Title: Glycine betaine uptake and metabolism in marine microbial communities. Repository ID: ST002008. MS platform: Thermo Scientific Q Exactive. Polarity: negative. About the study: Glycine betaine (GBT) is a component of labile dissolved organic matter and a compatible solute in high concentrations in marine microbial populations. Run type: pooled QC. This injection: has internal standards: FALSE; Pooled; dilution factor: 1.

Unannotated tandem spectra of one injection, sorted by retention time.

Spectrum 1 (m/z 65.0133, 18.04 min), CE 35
Very strong (above 70% of base peak): 65.0133
Weak (below 10%): 51.8984

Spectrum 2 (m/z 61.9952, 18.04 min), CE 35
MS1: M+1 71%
Very strong (above 70% of base peak): 61.9872
Medium (10-30%): 61.9951

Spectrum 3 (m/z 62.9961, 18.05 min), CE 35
Very strong (above 70% of base peak): 62.9961
Weak (below 10%): 62.9699

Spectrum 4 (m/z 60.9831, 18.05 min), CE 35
Very strong (above 70% of base peak): 60.9919

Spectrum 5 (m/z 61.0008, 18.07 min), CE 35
Very strong (above 70% of base peak): 60.9919

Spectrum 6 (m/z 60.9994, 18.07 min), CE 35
Very strong (above 70% of base peak): 60.9919

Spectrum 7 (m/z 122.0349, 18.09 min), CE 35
Very strong (above 70% of base peak): 122.0350
Strong (30-70%): 79.0289
Medium (10-30%): 58.0770 60.0296 82.0160 90.0836 94.0287 95.0240

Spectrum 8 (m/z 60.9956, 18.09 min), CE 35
Very strong (above 70% of base peak): 60.9919

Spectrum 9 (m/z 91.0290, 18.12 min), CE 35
Very strong (above 70% of base peak): 74.9896 91.0290
Strong (30-70%): 50.0024
Weak (below 10%): 52.0248 52.0500 59.9660 63.9103 64.0180 79.9643

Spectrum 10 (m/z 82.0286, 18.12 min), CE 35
Very strong (above 70% of base peak): 82.0286
Medium (10-30%): 65.9973
Weak (below 10%): 66.0086 77.0263 78.0048

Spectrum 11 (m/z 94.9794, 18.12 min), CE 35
Very strong (above 70% of base peak): 76.9688
Strong (30-70%): 94.9795
Weak (below 10%): 68.0130

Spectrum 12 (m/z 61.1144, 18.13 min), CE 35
Very strong (above 70% of base peak): 60.9919

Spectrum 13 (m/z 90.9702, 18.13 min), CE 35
Very strong (above 70% of base peak): 90.9702
Strong (30-70%): 50.0024 74.9896
Weak (below 10%): 59.9661 60.0770 64.0055 64.0180 65.0134 69.8982 75.9610 76.1105

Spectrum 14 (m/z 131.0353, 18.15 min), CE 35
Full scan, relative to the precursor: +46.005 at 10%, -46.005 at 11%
Very strong (above 70% of base peak): 131.0353
Strong (30-70%): 89.0133
Medium (10-30%): 65.0133
Weak (below 10%): 56.0392 87.0442

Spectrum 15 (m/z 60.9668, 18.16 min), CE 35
Very strong (above 70% of base peak): 60.9919

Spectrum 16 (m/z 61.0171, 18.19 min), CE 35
Very strong (above 70% of base peak): 60.9919

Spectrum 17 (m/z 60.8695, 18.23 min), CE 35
Very strong (above 70% of base peak): 60.9919

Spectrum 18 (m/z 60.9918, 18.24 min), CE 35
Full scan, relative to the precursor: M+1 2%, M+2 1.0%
Very strong (above 70% of base peak): 60.9919

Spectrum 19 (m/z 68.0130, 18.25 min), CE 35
Very strong (above 70% of base peak): 50.0024 68.0130
Weak (below 10%): 50.9403 55.0380 65.9973

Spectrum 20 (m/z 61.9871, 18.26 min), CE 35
Very strong (above 70% of base peak): 61.9872
Medium (10-30%): 61.9951

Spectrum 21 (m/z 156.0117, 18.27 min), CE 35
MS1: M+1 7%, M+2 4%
Very strong (above 70% of base peak): 156.0116
Strong (30-70%): 92.0494
Weak (below 10%): 78.9722 79.9800 93.0335

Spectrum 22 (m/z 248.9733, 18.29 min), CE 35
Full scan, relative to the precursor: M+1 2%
Very strong (above 70% of base peak): 248.9732
Weak (below 10%): 217.7132

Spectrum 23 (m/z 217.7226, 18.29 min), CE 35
Very strong (above 70% of base peak): 50.8376 56.2231 56.2759 56.3934 81.3759 110.0652 118.9502 139.9824

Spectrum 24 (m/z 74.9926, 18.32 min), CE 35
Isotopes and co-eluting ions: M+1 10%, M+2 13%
Very strong (above 70% of base peak): 74.9926
Weak (below 10%): 59.9660 64.8968

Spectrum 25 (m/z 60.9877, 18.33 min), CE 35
Very strong (above 70% of base peak): 60.9919

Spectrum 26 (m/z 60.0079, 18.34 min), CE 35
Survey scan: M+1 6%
Very strong (above 70% of base peak): 59.9840 60.0078

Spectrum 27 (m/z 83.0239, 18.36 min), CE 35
Very strong (above 70% of base peak): 83.0239
Weak (below 10%): 65.0133 68.0004

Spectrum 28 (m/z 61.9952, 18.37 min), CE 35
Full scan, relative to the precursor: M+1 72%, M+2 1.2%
Very strong (above 70% of base peak): 61.9872
Medium (10-30%): 61.9951

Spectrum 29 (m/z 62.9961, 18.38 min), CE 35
Very strong (above 70% of base peak): 62.9961
Weak (below 10%): 60.9919

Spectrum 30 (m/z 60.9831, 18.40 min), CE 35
Very strong (above 70% of base peak): 60.9919

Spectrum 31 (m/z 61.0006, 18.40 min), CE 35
Very strong (above 70% of base peak): 60.9919

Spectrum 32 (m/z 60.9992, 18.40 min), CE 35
Very strong (above 70% of base peak): 60.9919

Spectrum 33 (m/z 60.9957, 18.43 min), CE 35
Very strong (above 70% of base peak): 60.9919
Weak (below 10%): 60.9668

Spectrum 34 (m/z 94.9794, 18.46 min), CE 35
Very strong (above 70% of base peak): 76.9688
Strong (30-70%): 94.9794
Weak (below 10%): 68.0129

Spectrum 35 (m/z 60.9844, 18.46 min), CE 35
Very strong (above 70% of base peak): 60.9919

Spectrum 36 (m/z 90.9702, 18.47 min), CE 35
Very strong (above 70% of base peak): 90.9702
Strong (30-70%): 50.0024 74.9896
Weak (below 10%): 55.9939 59.9660 64.0055 64.0180

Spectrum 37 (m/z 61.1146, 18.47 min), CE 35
Very strong (above 70% of base peak): 60.9919

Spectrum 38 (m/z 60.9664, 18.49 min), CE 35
Very strong (above 70% of base peak): 60.9919

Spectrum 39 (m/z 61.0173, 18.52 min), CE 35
Very strong (above 70% of base peak): 60.9919

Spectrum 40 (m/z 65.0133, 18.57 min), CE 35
Very strong (above 70% of base peak): 65.0133
Weak (below 10%): 56.0088 58.3434 62.0440

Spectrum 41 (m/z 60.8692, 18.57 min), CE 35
Very strong (above 70% of base peak): 60.9919

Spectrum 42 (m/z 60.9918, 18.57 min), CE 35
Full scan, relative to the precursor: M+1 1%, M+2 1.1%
Very strong (above 70% of base peak): 60.9919

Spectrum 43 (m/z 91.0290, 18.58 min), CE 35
Very strong (above 70% of base peak): 74.9896 91.0290
Strong (30-70%): 50.0024
Weak (below 10%): 59.9661 64.0181

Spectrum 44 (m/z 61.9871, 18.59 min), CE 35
Very strong (above 70% of base peak): 61.9872
Medium (10-30%): 61.9951

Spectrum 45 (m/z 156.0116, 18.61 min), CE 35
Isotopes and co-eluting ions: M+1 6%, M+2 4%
Very strong (above 70% of base peak): 156.0116
Strong (30-70%): 92.0494
Weak (below 10%): 61.9693 78.9721 79.9800

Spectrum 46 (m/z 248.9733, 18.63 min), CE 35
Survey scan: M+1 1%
Very strong (above 70% of base peak): 248.9732
Weak (below 10%): 217.7232

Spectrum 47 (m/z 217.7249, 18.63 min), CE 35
Very strong (above 70% of base peak): 60.7637 63.1011 79.9520 81.6726 83.3759 113.2594 115.2018 123.5431 164.9558 183.1402

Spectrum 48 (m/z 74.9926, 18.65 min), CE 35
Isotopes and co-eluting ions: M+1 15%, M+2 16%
Very strong (above 70% of base peak): 74.9926
Weak (below 10%): 55.0163 59.9661

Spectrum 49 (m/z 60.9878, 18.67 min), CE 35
Very strong (above 70% of base peak): 60.9919

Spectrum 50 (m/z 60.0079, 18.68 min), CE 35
Very strong (above 70% of base peak): 59.9840 60.0078

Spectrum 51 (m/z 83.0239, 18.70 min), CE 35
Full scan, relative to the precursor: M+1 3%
Very strong (above 70% of base peak): 83.0239
Weak (below 10%): 53.9453 55.9026 65.0132

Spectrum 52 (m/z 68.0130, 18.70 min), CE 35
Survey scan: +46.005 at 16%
Very strong (above 70% of base peak): 68.0129
Strong (30-70%): 50.0024
Weak (below 10%): 50.5495 51.0744 62.3899 65.9974

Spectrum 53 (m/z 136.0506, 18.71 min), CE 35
Very strong (above 70% of base peak): 109.9409 136.0506
Strong (30-70%): 96.0318 101.9497 106.0400 122.8445

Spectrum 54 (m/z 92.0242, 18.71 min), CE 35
Very strong (above 70% of base peak): 65.0133
Strong (30-70%): 92.0242
Medium (10-30%): 50.0024
Weak (below 10%): 51.0057 54.9019 75.9892

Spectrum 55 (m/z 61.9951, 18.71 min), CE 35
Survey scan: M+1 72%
Very strong (above 70% of base peak): 61.9872
Medium (10-30%): 61.9951
Weak (below 10%): 61.9615

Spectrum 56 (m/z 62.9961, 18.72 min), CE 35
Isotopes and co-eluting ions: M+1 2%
Very strong (above 70% of base peak): 62.9961
Weak (below 10%): 62.9697 63.0235

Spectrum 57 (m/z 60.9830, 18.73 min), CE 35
Very strong (above 70% of base peak): 60.9919
Weak (below 10%): 60.9674 61.0173

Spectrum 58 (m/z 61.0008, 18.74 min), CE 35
Very strong (above 70% of base peak): 60.9919

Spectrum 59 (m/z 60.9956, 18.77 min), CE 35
Very strong (above 70% of base peak): 60.9919

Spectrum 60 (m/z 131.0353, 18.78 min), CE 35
Very strong (above 70% of base peak): 131.0352
Strong (30-70%): 89.0134
Medium (10-30%): 65.0133
Weak (below 10%): 71.0663

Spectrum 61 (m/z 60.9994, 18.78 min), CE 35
Very strong (above 70% of base peak): 60.9919

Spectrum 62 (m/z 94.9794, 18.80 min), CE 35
Very strong (above 70% of base peak): 76.9688
Strong (30-70%): 94.9794
Weak (below 10%): 50.0023 68.0129

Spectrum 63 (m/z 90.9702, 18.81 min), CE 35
Very strong (above 70% of base peak): 90.9702
Strong (30-70%): 50.0024 74.9896
Weak (below 10%): 59.9661 64.0180 65.0329

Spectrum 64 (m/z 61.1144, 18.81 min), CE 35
Very strong (above 70% of base peak): 60.9919

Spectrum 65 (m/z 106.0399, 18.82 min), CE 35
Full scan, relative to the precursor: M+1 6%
Very strong (above 70% of base peak): 106.0399
Medium (10-30%): 64.0180 65.0133
Weak (below 10%): 79.0290

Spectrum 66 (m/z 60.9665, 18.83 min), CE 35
Very strong (above 70% of base peak): 60.9919

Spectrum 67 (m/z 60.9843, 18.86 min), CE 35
Very strong (above 70% of base peak): 60.9919

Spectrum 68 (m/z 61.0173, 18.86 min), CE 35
Very strong (above 70% of base peak): 60.9919

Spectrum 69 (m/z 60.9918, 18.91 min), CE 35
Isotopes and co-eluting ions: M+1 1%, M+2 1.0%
Very strong (above 70% of base peak): 60.9919

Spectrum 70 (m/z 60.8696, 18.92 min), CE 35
Very strong (above 70% of base peak): 60.9919

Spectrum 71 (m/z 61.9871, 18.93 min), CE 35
Very strong (above 70% of base peak): 61.9871
Medium (10-30%): 61.9951

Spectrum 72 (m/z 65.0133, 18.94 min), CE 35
Very strong (above 70% of base peak): 65.0133
Weak (below 10%): 64.0054

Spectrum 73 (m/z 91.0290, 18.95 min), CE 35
Very strong (above 70% of base peak): 74.9895 91.0290
Strong (30-70%): 50.0024
Medium (10-30%): 59.9660
Weak (below 10%): 50.9623 64.0180

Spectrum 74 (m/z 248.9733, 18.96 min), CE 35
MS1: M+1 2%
Very strong (above 70% of base peak): 248.9732
Weak (below 10%): 217.7192
